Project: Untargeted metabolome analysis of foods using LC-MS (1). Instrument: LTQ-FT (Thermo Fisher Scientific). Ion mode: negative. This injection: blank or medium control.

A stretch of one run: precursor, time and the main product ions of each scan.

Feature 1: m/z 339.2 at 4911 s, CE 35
Ion m/z	Abund
339.3	2
323.3	22
321.3	100
320.2	1
319.2	1
303.1	1
295.2	7
277.4	3
271.2	2
251.3	1
243.4	1
239.3	1
184.1	2
183.1	15

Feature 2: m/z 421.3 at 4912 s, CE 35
Ion m/z	Abund
404.2	12
403.3	57
393.2	9
385.3	32
383.9	12
382.8	15
378.5	15
377.1	28
375.3	16
374.7	9
361.3	9
357.4	100
347.3	6
343.3	6
339.2	31
336.0	8
325.3	38
321.4	17

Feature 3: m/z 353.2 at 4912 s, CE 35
Ion m/z	Abund
337.4	18
335.3	100
325.3	3
317.2	4
316.0	4
311.3	2
309.3	8
296.7	2
290.2	2
289.4	2
284.8	2
268.9	2
259.3	16
257.0	2
241.1	6
198.9	2
184.1	3
171.0	2

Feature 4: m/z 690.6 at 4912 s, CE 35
Ion m/z	Abund
673.0	45
672.2	66
669.0	15
654.5	42
647.2	25
644.9	20
643.9	16
616.6	41
598.0	13
581.9	100
580.7	40
570.1	14
502.0	11
493.3	11
492.5	12
452.2	14
423.9	14
411.3	15

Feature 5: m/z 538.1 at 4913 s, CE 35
Ion m/z	Abund
521.0	9
520.4	23
519.5	8
506.6	12
502.1	100
501.0	18
500.0	68
499.3	10
498.3	11
492.1	28
484.1	13
482.4	19
475.9	10
450.2	10
441.3	13
432.3	15
393.7	11
351.2	8

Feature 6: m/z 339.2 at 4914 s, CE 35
Ion m/z	Abund
323.3	14
322.0	6
321.3	100
303.2	3
295.1	9
283.5	1
271.3	2
268.1	1
252.9	1
239.1	1
237.2	1
198.1	1
184.1	2
183.0	15

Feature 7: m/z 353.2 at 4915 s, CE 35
Ion m/z	Abund
338.3	2
337.3	16
336.2	2
335.3	100
325.3	5
319.2	2
317.3	3
316.3	3
311.2	3
309.1	5
307.2	1
297.2	2
281.4	2
279.1	2
259.3	12
256.8	2
251.0	2
168.9	2

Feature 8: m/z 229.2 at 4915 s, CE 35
Ion m/z	Abund
214.1	4
213.1	20
211.8	3
211.1	100
209.1	14
202.9	9
192.8	4
187.3	3
185.2	21
183.1	57
171.0	3
169.1	16
157.0	3
146.9	15
132.9	3
129.9	4
123.2	4
95.1	3

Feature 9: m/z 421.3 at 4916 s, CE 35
Ion m/z	Abund
415.6	8
404.3	21
403.2	100
386.2	15
385.2	22
383.1	17
381.9	9
377.3	14
375.1	19
369.5	10
357.5	65
356.8	20
339.4	52
333.6	9
325.3	15
321.4	31
301.2	10
169.7	8

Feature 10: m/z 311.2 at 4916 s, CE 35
Ion m/z	Abund
311.3	7
294.2	2
293.2	100
283.5	3
268.4	2
267.3	43
265.1	4
253.1	2
250.9	3
249.4	20
247.4	2
243.0	7
239.3	10
226.1	2
225.3	3
197.0	5
184.0	5
183.0	47

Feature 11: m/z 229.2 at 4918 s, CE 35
Ion m/z	Abund
211.0	100
184.7	11
183.2	8
93.0	8

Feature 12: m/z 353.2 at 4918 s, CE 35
Ion m/z	Abund
351.1	2
337.3	25
336.2	2
335.3	100
317.0	2
316.1	2
310.4	2
309.4	4
289.2	2
285.0	2
281.4	2
277.4	2
259.2	14
253.1	3
251.4	1
241.0	2
217.1	3
193.0	2
